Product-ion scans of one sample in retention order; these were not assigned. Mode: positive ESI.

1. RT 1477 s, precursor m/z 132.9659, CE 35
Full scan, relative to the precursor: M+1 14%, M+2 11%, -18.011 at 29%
132.9662 <100>
105.0702 <26>
72.0815 <81>
70.8992 <26>
70.8964 <34>
51.9346 <26>

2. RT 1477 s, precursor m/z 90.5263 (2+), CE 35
88.0237 <15>
85.5209 <10>
79.0185 <30>
76.5159 <35>
73.0847 <8>
73.0402 <4>
72.0815 <100>
72.0450 <7>
70.0658 <6>
67.5106 <38>
63.0834 <3>
60.0451 <12>
58.5053 <3>
56.9656 <71>

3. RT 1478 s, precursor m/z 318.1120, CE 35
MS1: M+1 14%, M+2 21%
318.1117 <8>
313.1067 <100>
295.0960 <88>
290.0906 <85>
288.0749 <20>
272.0802 <18>
272.0437 <18>
270.0644 <22>
268.0492 <13>
254.0334 <24>
248.0438 <44>
230.0333 <15>
219.0172 <11>
201.0071 <6>

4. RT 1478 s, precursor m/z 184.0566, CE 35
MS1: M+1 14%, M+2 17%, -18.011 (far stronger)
179.0512 <41>
179.0239 <44>
161.0590 <32>
161.0407 <100>
156.0078 <81>
155.0070 <34>
143.0484 <25>
143.0301 <31>
137.9973 <75>
136.9964 <26>
136.0455 <42>
135.0616 <57>
118.0351 <52>
117.0512 <69>

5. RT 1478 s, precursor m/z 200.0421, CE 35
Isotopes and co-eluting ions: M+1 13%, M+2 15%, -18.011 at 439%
194.9871 <17>
177.0723 <7>
177.0264 <100>
176.0255 <10>
168.9871 <11>
159.0616 <6>
159.0157 <41>
154.0103 <43>
153.0096 <8>
150.9765 <35>
135.9999 <32>
134.9991 <10>
134.0128 <6>
132.9659 <18>

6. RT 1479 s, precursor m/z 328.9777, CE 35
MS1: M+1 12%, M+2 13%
288.0593 <89>
281.1102 <71>
239.8898 <69>
218.0032 <70>
212.9981 <74>
209.0204 <73>
192.9902 <100>
98.9846 <89>

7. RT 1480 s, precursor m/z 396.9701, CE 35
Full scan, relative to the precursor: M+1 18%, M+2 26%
376.1775 <25>
326.8865 <29>
277.9637 <24>
274.9592 <25>
259.8192 <27>
239.0201 <23>
234.0164 <54>
216.0053 <67>
213.2257 <23>
210.9998 <85>
192.9895 <100>
111.0647 <24>
70.9298 <29>
66.0381 <28>

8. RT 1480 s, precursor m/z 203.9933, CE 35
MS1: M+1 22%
198.9879 <4>
198.9194 <20>
196.0245 <3>
180.9771 <6>
180.9087 <23>
178.0231 <14>
178.0141 <60>
173.0088 <24>
160.0126 <12>
160.0048 <5>
154.9982 <100>
137.9965 <4>
136.9965 <14>
136.9880 <6>

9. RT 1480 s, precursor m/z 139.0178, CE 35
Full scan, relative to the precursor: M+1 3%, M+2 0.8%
134.0124 <72>
131.9697 <11>
116.0022 <92>
102.9426 <13>
97.9919 <74>
82.9188 <11>
59.0430 <12>
56.9656 <100>

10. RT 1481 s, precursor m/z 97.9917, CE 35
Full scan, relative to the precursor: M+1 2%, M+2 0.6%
56.9656 <100>

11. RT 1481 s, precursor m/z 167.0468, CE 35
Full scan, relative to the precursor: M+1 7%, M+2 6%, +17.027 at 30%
162.0419 <38>
144.0312 <100>
143.0302 <20>
139.0259 <18>
121.0153 <33>
120.0327 <8>
120.0145 <10>
119.0357 <44>
118.0353 <18>
102.0223 <8>
101.0255 <60>
100.0248 <25>
84.9603 <8>
83.0152 <7>

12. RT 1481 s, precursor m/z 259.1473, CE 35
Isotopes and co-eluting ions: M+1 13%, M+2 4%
253.9782 <48>
235.9933 <52>
219.1571 <100>
212.9885 <91>
212.9770 <49>
209.9677 <72>
191.9573 <36>
173.9926 <40>
154.0826 <24>
146.1263 <34>
132.1272 <26>
111.9061 <24>
107.8715 <24>

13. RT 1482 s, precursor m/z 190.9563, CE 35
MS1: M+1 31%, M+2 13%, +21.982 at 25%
190.9564 <100>
187.2327 <2>
182.2005 <1>
172.9454 <3>
171.2050 <1>
107.9114 <1>
70.9702 <1>
56.0687 <1>
54.9936 <1>

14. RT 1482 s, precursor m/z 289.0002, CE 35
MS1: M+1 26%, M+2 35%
285.1843 <8>
281.1597 <8>
262.3251 <9>
233.9035 <9>
214.8917 <100>
213.9977 <16>
211.0001 <21>
201.0388 <11>
195.9880 <9>
192.9893 <16>
178.0230 <17>
176.0257 <11>
158.0156 <8>
53.9261 <7>

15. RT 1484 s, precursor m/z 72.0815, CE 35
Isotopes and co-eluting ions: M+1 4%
72.0815 <100>
57.0581 <7>
55.0551 <20>

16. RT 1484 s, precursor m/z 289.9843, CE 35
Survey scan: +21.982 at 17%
266.9573 <34>
249.2906 <15>
248.9476 <22>
221.7553 <14>
220.9655 <39>
220.9534 <23>
212.0003 <20>
196.9836 <18>
176.0257 <100>
158.0150 <37>
153.0093 <35>
134.9991 <38>
112.1388 <13>
68.0911 <14>

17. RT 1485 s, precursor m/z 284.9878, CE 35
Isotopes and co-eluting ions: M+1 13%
276.9556 <30>
268.0727 <28>
235.9951 <42>
226.9968 <33>
214.9712 <100>
211.0001 <45>
196.9621 <27>
192.9892 <72>
188.1632 <22>
173.9925 <80>
150.9764 <59>
148.1424 <24>
132.9659 <41>
53.9508 <23>

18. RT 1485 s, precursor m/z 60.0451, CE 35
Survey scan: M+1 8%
60.0452 <100>

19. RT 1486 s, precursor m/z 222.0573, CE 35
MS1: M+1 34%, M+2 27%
199.0415 <25>
194.0360 <5>
178.0144 <4>
176.0255 <100>
158.0148 <7>
134.9991 <3>

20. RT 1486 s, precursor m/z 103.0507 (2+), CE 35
179.2565 <2>
118.0351 <8>
100.0248 <15>
89.0402 <5>
86.0243 <2>
85.0766 <13>
82.0146 <2>
81.6149 <2>
80.0350 <34>
73.9576 <3>
61.0404 <4>
60.9583 <3>
60.0452 <11>
59.0612 <100>

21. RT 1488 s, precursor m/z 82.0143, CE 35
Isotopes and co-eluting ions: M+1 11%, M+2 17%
82.0144 <3>
80.0350 <22>
71.0298 <100>
62.0246 <4>

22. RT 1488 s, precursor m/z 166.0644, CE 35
161.0590 <13>
161.0408 <29>
143.0483 <17>
143.0302 <100>
138.0431 <14>
138.0249 <8>
125.0197 <6>
120.0327 <31>
120.0145 <31>
118.0352 <44>
102.0224 <25>
102.0041 <9>
100.0248 <81>
82.0144 <22>

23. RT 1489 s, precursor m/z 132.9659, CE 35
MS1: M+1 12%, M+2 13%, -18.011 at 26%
132.9661 <94>
110.0835 <34>
74.0606 <61>
74.0243 <37>
74.0114 <36>
72.0814 <100>
56.0228 <33>
52.9206 <29>

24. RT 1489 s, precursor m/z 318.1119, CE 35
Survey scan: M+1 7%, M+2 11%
313.1067 <100>
295.0960 <77>
290.0906 <79>
288.0750 <18>
286.0598 <5>
272.0800 <19>
272.0439 <14>
270.0645 <22>
268.0492 <10>
254.0332 <27>
248.0439 <49>
230.0333 <14>
219.0174 <12>
201.0069 <7>

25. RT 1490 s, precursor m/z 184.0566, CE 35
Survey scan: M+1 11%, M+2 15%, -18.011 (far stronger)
179.0511 <39>
179.0240 <45>
161.0588 <36>
161.0407 <100>
156.0077 <78>
155.0068 <31>
143.0484 <24>
143.0302 <32>
137.9973 <66>
136.9964 <24>
136.0455 <42>
135.0615 <58>
118.0351 <39>
117.0511 <60>

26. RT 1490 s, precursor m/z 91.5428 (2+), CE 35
136.0455 <5>
134.2283 <4>
126.3317 <4>
119.0359 <10>
118.0351 <71>
101.0255 <8>
100.0248 <100>
89.0404 <6>
82.0145 <5>
80.5353 <6>
80.0350 <76>
73.9686 <5>
73.8838 <6>
50.6657 <4>

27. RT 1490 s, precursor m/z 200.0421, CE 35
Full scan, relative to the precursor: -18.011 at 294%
194.9868 <14>
177.0722 <6>
177.0264 <100>
176.0256 <12>
168.9870 <9>
159.0612 <8>
159.0157 <36>
154.0103 <39>
153.0094 <9>
150.9765 <34>
135.9997 <35>
134.9990 <8>
134.0126 <7>
132.9660 <15>

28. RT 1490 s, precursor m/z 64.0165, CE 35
56.4907 <82>
56.4561 <100>
52.3989 <77>

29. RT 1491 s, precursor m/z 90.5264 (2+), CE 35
138.7715 <3>
88.0237 <15>
85.5210 <6>
79.0185 <27>
76.5158 <37>
73.0848 <5>
72.0815 <100>
72.0450 <7>
70.0658 <7>
70.0132 <3>
67.5106 <39>
60.0451 <12>
58.5054 <6>
56.9656 <79>

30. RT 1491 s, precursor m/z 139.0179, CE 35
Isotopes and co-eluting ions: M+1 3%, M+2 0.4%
134.0125 <84>
116.0022 <100>
97.9918 <71>
74.0756 <10>
74.0639 <11>
74.0415 <16>
74.0190 <9>
73.9774 <10>
68.0300 <10>
56.9656 <99>

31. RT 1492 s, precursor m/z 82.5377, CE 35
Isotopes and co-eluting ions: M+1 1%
80.0350 <20>
71.0298 <100>
62.0246 <5>

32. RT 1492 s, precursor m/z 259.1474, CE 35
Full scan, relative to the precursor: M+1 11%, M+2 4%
235.9921 <40>
219.7660 <100>
218.0034 <24>
212.9881 <49>
212.9764 <56>
209.9677 <66>
191.9571 <38>
161.9020 <24>
146.8341 <24>
134.0331 <25>
114.9520 <20>
73.1012 <20>

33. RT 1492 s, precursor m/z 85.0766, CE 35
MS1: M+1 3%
85.0766 <100>
81.8970 <1>
73.9773 <1>
68.0502 <10>
58.0659 <17>

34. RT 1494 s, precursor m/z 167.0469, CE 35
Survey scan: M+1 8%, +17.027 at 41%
162.0420 <42>
161.0409 <7>
144.0312 <100>
143.0303 <19>
139.0259 <18>
121.0153 <30>
120.0328 <12>
120.0145 <11>
119.0357 <48>
118.0352 <17>
102.0223 <7>
101.0254 <63>
100.0249 <23>
84.9604 <8>

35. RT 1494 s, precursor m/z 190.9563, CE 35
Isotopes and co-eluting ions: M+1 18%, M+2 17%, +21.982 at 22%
190.9564 <100>
184.1913 <2>
154.9358 <1>
128.1082 <1>
84.8641 <2>
63.0847 <1>

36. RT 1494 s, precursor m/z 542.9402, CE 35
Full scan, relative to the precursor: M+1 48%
431.3979 <36>
368.9425 <36>
328.2993 <37>
314.0721 <36>
291.9600 <100>
260.9710 <41>
250.9800 <39>
227.0117 <57>
176.0564 <32>
163.1690 <31>
126.0082 <34>
118.8537 <34>

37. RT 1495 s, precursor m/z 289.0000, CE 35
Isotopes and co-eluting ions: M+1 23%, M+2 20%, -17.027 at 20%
279.7057 <29>
219.0046 <47>
213.9984 <44>
211.0000 <100>
201.0212 <50>
195.9876 <57>
192.9892 <87>
186.9480 <33>
178.0227 <55>
158.0153 <42>
157.8368 <28>
134.9994 <33>
134.0146 <37>
64.0874 <33>

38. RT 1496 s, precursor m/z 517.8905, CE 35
310.9362 <58>
292.9216 <66>
266.9570 <100>
252.8262 <57>
243.1186 <61>
242.0269 <53>
216.7989 <49>
186.1643 <49>
145.0558 <47>
139.0354 <52>
74.1026 <49>
68.0829 <74>
62.9372 <50>

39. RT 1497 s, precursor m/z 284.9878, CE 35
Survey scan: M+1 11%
214.9715 <83>
211.0002 <60>
192.9899 <33>
173.9927 <100>
168.9875 <67>
150.9765 <95>
132.9660 <63>
86.9153 <31>
74.1041 <36>
74.0990 <31>
74.0897 <27>

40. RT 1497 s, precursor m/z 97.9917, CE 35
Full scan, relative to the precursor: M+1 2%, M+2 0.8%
56.9656 <100>

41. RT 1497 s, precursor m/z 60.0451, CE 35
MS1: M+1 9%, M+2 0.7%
60.0452 <100>

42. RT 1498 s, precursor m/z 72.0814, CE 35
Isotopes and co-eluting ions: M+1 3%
72.0815 <100>
57.0581 <7>
56.0503 <1>
55.0550 <20>
53.0395 <1>

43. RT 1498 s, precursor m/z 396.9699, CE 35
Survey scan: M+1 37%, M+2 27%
351.9403 <24>
263.8698 <24>
239.0226 <27>
234.0157 <45>
226.9955 <32>
216.0055 <91>
210.9998 <43>
192.9898 <100>
127.0960 <21>
74.0729 <19>

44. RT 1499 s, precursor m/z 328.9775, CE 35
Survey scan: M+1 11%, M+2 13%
301.9983 <82>
276.9467 <78>
212.9975 <56>
211.0000 <61>
194.9875 <50>
192.9899 <54>
135.1459 <36>
103.1120 <47>
98.9847 <100>
80.0912 <47>
80.0264 <37>
71.0722 <46>

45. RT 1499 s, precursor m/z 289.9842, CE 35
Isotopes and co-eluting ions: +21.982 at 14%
266.9567 <26>
220.9637 <18>
214.9946 <22>
214.2677 <46>
209.2468 <17>
176.0253 <100>
158.0148 <77>
153.0094 <61>
142.1098 <16>
134.9987 <36>
103.0860 <16>

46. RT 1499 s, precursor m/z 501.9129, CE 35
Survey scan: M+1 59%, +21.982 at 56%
479.4178 <17>
389.2476 <16>
370.3266 <13>
294.9562 <23>
289.1218 <14>
276.9594 <22>
273.9965 <29>
250.9797 <100>
232.9691 <18>
227.0287 <18>
219.9586 <14>
66.0878 <13>
60.9821 <14>
60.9796 <14>

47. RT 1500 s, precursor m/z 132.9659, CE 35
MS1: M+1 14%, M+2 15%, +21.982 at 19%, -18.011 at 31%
132.9661 <100>
128.9546 <28>
105.0707 <72>
95.0043 <31>
81.0698 <30>
72.0816 <69>
66.0081 <28>
61.0445 <34>

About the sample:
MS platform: Q Exactive
Preparation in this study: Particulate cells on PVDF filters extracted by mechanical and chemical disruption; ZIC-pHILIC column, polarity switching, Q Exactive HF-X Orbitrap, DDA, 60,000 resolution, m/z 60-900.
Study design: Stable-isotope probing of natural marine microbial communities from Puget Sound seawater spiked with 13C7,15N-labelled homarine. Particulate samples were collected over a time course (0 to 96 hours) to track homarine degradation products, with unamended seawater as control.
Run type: standard
Material: standard mix of compounds in water
Method: HILIC positive mode DDA
This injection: sample source: Standards
Dataset: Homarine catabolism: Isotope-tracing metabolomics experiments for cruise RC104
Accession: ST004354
